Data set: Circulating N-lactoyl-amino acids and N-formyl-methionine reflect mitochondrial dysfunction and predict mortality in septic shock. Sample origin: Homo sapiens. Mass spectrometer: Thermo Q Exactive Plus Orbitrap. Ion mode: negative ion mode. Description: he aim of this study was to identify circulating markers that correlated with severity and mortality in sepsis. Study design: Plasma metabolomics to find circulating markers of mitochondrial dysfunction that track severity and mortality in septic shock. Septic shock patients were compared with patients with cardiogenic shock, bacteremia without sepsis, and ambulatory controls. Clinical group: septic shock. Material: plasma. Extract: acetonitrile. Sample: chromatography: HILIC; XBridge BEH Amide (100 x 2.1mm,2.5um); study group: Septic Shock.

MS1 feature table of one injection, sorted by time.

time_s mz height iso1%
149 134.895 2.0e5 -
149 306.994 6.1e4 -
149 136.892 5.9e4 -
149 308.992 5.5e4 -
149 405.132 5.3e4 -
149 739.318 4.0e4 -
150 194.046 3.1e5 10
150 96.970 2.6e5 -
150 534.250 1.5e5 29
150 98.967 1.1e5 -
150 265.041 4.3e4 -
151 512.268 8.1e5 24
151 476.278 2.8e5 29
151 699.342 1.8e5 38
151 263.044 1.1e5 -
151 683.346 4.2e4 -
151 196.038 4.0e4 -
151 249.063 3.6e4 -
152 145.051 7.0e5 7
152 127.040 2.3e5 -
152 452.278 2.3e5 24
152 111.020 2.3e5 -
152 85.066 1.7e5 -
152 469.226 1.7e5 26
152 287.612 1.0e5 -
152 175.984 9.3e4 -
152 181.051 6.7e4 -
152 181.018 6.1e4 -
152 287.088 5.9e4 -
152 118.927 4.9e4 -
152 444.276 4.1e4 -
152 160.040 4.0e4 -
152 159.009 3.9e4 -
152 215.092 3.8e4 -
152 247.082 3.8e4 -
152 307.191 3.7e4 -
154 175.097 8.5e5 8
154 129.056 7.1e5 5
154 341.170 5.5e5 38
154 213.086 3.8e5 25
154 236.093 3.7e5 16
154 254.623 3.7e5 -
154 157.087 3.5e5 -
154 256.628 3.1e5 24
154 99.007 2.9e5 -
154 185.118 2.7e5 -
154 328.162 2.6e5 41
154 295.111 2.2e5 35
154 117.929 2.1e5 -
154 227.067 1.8e5 -
154 88.004 1.8e5 -
154 199.098 1.7e5 -
154 143.082 1.6e5 -
154 548.094 1.4e5 33
154 254.961 1.4e5 -
154 157.050 1.4e5 -
154 145.087 1.3e5 -
154 203.129 1.1e5 -
154 116.043 1.1e5 -
154 195.114 1.0e5 -
154 200.986 8.3e4 -
154 201.077 8.2e4 -
154 199.007 8.2e4 -
154 263.628 7.9e4 -
154 194.906 7.6e4 -
154 97.030 6.8e4 -
154 125.072 6.6e4 -
154 223.020 6.0e4 -
154 275.104 5.6e4 -
154 179.035 5.4e4 -
154 227.093 5.1e4 -
154 208.061 5.0e4 -
154 206.997 4.9e4 -
154 185.012 4.8e4 -
154 277.156 4.7e4 -
154 135.096 4.5e4 -
154 469.171 4.4e4 -
154 108.022 4.4e4 -
154 84.029 4.2e4 -
154 122.968 4.1e4 -
154 165.019 4.0e4 -
154 196.025 3.9e4 -
154 292.946 3.9e4 -
154 227.005 3.9e4 -
154 94.978 3.7e4 -
154 159.030 3.5e4 -
154 370.134 3.4e4 -
154 92.975 3.2e4 -
154 245.103 3.2e4 -
154 192.958 3.2e4 -
155 446.291 8.7e5 29
155 288.620 7.6e5 30
155 367.140 6.4e5 20
155 76.970 6.2e5 -
155 172.098 5.5e5 11
155 103.015 5.5e5 -
155 196.994 5.4e5 -
155 283.264 4.7e5 19
155 154.947 4.3e5 -
155 471.242 4.1e5 24
155 206.082 4.0e5 13
155 209.046 3.7e5 12
155 173.957 3.4e5 14
155 176.984 3.0e5 -
155 285.207 2.9e5 21
155 192.067 2.8e5 -
155 95.980 2.4e5 -
155 232.979 2.2e5 -
155 283.191 2.1e5 -
155 179.038 2.0e5 -
155 174.955 2.0e5 -
155 193.035 1.9e5 -
155 181.009 1.7e5 -
155 96.978 1.6e5 -
155 181.087 1.5e5 -
155 232.925 1.5e5 -
155 106.059 1.4e5 -
155 389.091 1.4e5 -
155 197.082 1.0e5 -
155 223.061 9.8e4 -
155 120.017 9.7e4 -
155 497.276 9.2e4 -
155 227.129 9.1e4 -
155 315.136 8.9e4 -
155 343.140 8.6e4 -
155 319.191 8.5e4 -
155 145.014 8.3e4 -
155 198.966 7.8e4 -
155 102.020 7.7e4 -
155 156.955 7.7e4 -
155 169.087 7.2e4 -
155 156.001 7.2e4 -
155 185.082 7.0e4 -
155 319.140 7.0e4 -
155 314.928 6.8e4 -
155 262.620 6.5e4 -
155 144.067 6.3e4 -
155 197.994 6.1e4 -
155 331.192 5.9e4 -
155 453.177 5.7e4 -
155 186.077 5.6e4 -
155 136.991 5.5e4 -
155 337.054 5.4e4 -
155 164.002 5.4e4 -
155 234.976 5.4e4 -
155 161.022 5.1e4 -
155 77.970 5.0e4 -
155 155.947 4.8e4 -
155 194.940 4.6e4 -
155 162.023 4.4e4 -
155 427.180 4.4e4 -
155 141.056 4.4e4 -
155 493.281 4.4e4 -
155 112.999 4.3e4 -
155 437.182 4.2e4 -
155 96.985 4.2e4 -
155 168.067 3.9e4 -
155 242.103 3.9e4 -
155 198.991 3.8e4 -
155 135.012 3.8e4 -
155 311.169 3.8e4 -
155 241.217 3.7e4 -
155 297.124 3.4e4 -
155 257.096 3.4e4 -
156 232.028 5.3e5 -
156 127.999 5.0e5 -
156 170.082 4.2e5 11
156 265.144 3.8e5 19
156 293.176 2.8e5 20
156 528.148 2.3e5 24
156 202.109 2.1e5 -
156 134.973 1.6e5 -
156 182.032 1.4e5 -
156 204.971 1.4e5 -
156 283.109 1.2e5 -
156 158.950 1.1e5 -
156 201.113 1.1e5 -
156 246.981 1.1e5 -
156 115.944 9.7e4 -
156 383.135 9.5e4 -
156 143.035 9.3e4 -
156 214.145 9.2e4 -
156 163.040 9.1e4 -
156 159.066 9.0e4 -
156 114.934 9.0e4 -
156 188.939 8.3e4 -
156 197.093 8.1e4 -
156 205.090 7.9e4 -
156 87.004 7.7e4 -
156 407.280 7.1e4 -
156 534.078 6.9e4 -
156 407.112 6.9e4 -
156 253.615 6.8e4 -
156 187.061 6.5e4 -
156 127.076 6.3e4 -
156 235.117 6.1e4 -
156 312.127 5.6e4 -
156 270.942 5.5e4 -
156 247.059 5.5e4 -
156 241.119 5.3e4 -
156 229.145 5.2e4 -
156 297.171 4.9e4 -
156 175.051 4.8e4 -
156 161.082 4.8e4 -
156 221.030 4.4e4 -
156 138.020 4.3e4 -
156 331.176 4.2e4 -
156 216.124 4.1e4 -
156 180.067 4.1e4 -
156 120.012 4.1e4 -
156 261.044 4.1e4 -
156 192.115 4.1e4 -
156 190.051 4.0e4 -
156 253.135 3.9e4 -
156 361.202 3.8e4 -
156 271.166 3.8e4 -
156 286.974 3.6e4 -
156 125.061 3.2e4 -
157 218.031 5.8e5 -
157 113.024 5.1e5 -
157 645.959 2.2e5 29
157 505.033 1.9e5 19
157 511.218 1.2e5 30
157 166.984 1.0e5 -
157 514.284 9.5e4 -
157 100.986 8.9e4 -
157 525.224 7.7e4 -
157 289.617 7.6e4 -
157 220.945 7.1e4 -
157 182.989 7.0e4 -
157 195.066 6.3e4 -
157 530.310 6.1e4 -
157 167.108 6.0e4 -
157 470.289 5.6e4 -
157 204.913 5.3e4 -
157 301.102 5.2e4 -
157 655.068 5.1e4 -
157 207.103 5.0e4 -
157 185.045 4.8e4 -
157 173.045 4.7e4 -
157 305.161 4.6e4 -
157 497.102 4.4e4 -
157 475.161 4.3e4 -
157 114.056 4.2e4 -
157 543.121 3.7e4 -
157 187.038 3.6e4 -
157 162.077 3.4e4 -
159 149.028 7.9e5 7
159 118.041 4.0e5 9
159 391.137 3.8e5 22
159 137.024 2.6e5 -
159 131.035 2.2e5 -
159 189.113 1.7e5 -
159 473.140 1.4e5 22
159 112.004 1.3e5 -
159 166.051 1.2e5 -
159 122.976 1.0e5 -
159 100.988 9.7e4 -
159 226.054 6.8e4 -
159 317.124 6.8e4 -
159 89.043 6.7e4 -
159 161.056 6.3e4 -
159 208.935 6.2e4 -
159 323.019 6.1e4 -
159 187.098 6.0e4 -
159 245.093 5.8e4 -
159 219.124 5.3e4 -
159 179.071 5.0e4 -
159 194.068 4.6e4 -
159 142.996 3.8e4 -
159 268.128 3.7e4 -
159 243.081 3.7e4 -
159 116.063 3.4e4 -
160 136.052 2.0e5 -
160 318.102 1.8e5 -
160 180.034 1.7e5 -
160 137.036 1.6e5 -
160 197.032 1.3e5 -
160 173.082 1.2e5 -
160 171.066 1.0e5 -
160 369.175 1.0e5 -
160 183.060 9.2e4 -
160 154.062 8.9e4 -
160 117.050 8.1e4 -
160 489.114 4.6e4 -
160 301.156 4.2e4 -
160 158.046 3.9e4 -
160 121.033 3.6e4 -
161 219.037 3.9e5 -
161 213.017 3.5e5 -
161 190.994 1.4e5 -
161 215.015 1.2e5 -
161 369.187 6.1e4 -
161 165.078 4.7e4 -
161 173.004 3.9e4 -
161 553.224 3.7e4 -
161 108.030 3.4e4 -
162 96.970 2.6e5 -
162 221.067 2.1e5 -
162 210.044 1.9e5 -
162 90.022 1.6e5 -
162 221.035 1.1e5 -
162 71.050 7.1e4 -
162 467.132 6.4e4 -
162 265.057 4.8e4 -
162 434.143 4.0e4 -
162 723.323 3.7e4 -
162 547.203 3.4e4 -
162 120.038 3.3e4 -
162 110.000 3.3e4 -
164 85.005 8.7e5 -
164 451.159 3.9e5 25
164 193.122 2.8e5 14
164 140.047 2.8e5 -
164 740.322 1.7e5 -
164 117.051 1.4e5 -
164 777.274 1.2e5 45
164 98.967 9.6e4 -
164 105.019 6.8e4 -
164 271.077 6.0e4 -
164 142.917 4.8e4 -
164 480.157 4.3e4 -
164 92.291 4.1e4 -
164 431.130 3.9e4 -
164 99.926 3.7e4 -
165 125.036 2.2e5 -
165 227.087 2.2e5 -
165 449.082 8.7e4 -
165 130.011 8.6e4 -
165 482.163 8.1e4 -
165 451.080 6.7e4 -
165 140.919 4.7e4 -
165 250.108 4.5e4 -
165 143.916 3.9e4 -
165 132.067 3.6e4 -
165 495.126 3.5e4 -
166 257.078 5.5e5 10
166 203.027 1.4e5 -
166 317.099 8.3e4 -
166 99.045 5.6e4 -
166 119.068 4.6e4 -
166 205.039 4.5e4 -
166 408.133 3.2e4 -
166 233.104 3.2e4 -
167 143.108 7.2e5 -
167 405.132 5.3e5 20
167 432.151 5.1e5 20
167 739.318 4.5e5 -
167 761.300 3.7e5 41
167 627.241 2.9e5 33
167 165.092 2.1e5 -
167 167.066 1.9e5 -
167 479.153 1.6e5 -
167 203.042 1.0e5 -
167 425.120 9.2e4 -
167 570.341 8.3e4 -
167 144.967 7.6e4 -
167 741.325 7.5e4 -
167 345.094 6.3e4 -
167 339.002 5.9e4 -
167 469.081 5.8e4 -
167 198.010 3.9e4 -
167 225.008 3.6e4 -
167 211.055 3.5e4 -
167 845.282 3.5e4 -
167 234.080 3.2e4 -
168 293.055 7.9e5 11
168 320.074 2.1e5 -
168 537.198 1.2e5 27
168 155.071 8.4e4 -
168 559.180 8.4e4 -
168 337.004 5.7e4 -
168 566.210 5.1e4 -
168 310.015 4.3e4 -
168 818.470 4.3e4 -
168 147.977 4.2e4 -
168 170.991 3.3e4 -
170 200.017 5.5e5 6
170 117.052 1.1e5 -
170 454.133 9.1e4 -
170 151.996 5.4e4 -
170 90.010 4.9e4 -
170 348.104 3.5e4 -
171 227.054 6.6e4 -
171 144.111 6.4e4 -
171 199.038 5.4e4 -
171 199.059 5.1e4 -
171 90.023 4.9e4 -
171 405.265 3.6e4 -
172 197.007 5.0e5 -
172 221.999 1.1e5 -
172 300.039 1.0e5 -
172 212.981 6.1e4 -
172 349.243 6.0e4 -
172 215.990 5.9e4 -
172 163.061 5.9e4 -
172 223.082 3.6e4 -
173 169.012 3.3e5 -
173 172.022 1.9e5 -
173 196.048 1.7e5 -
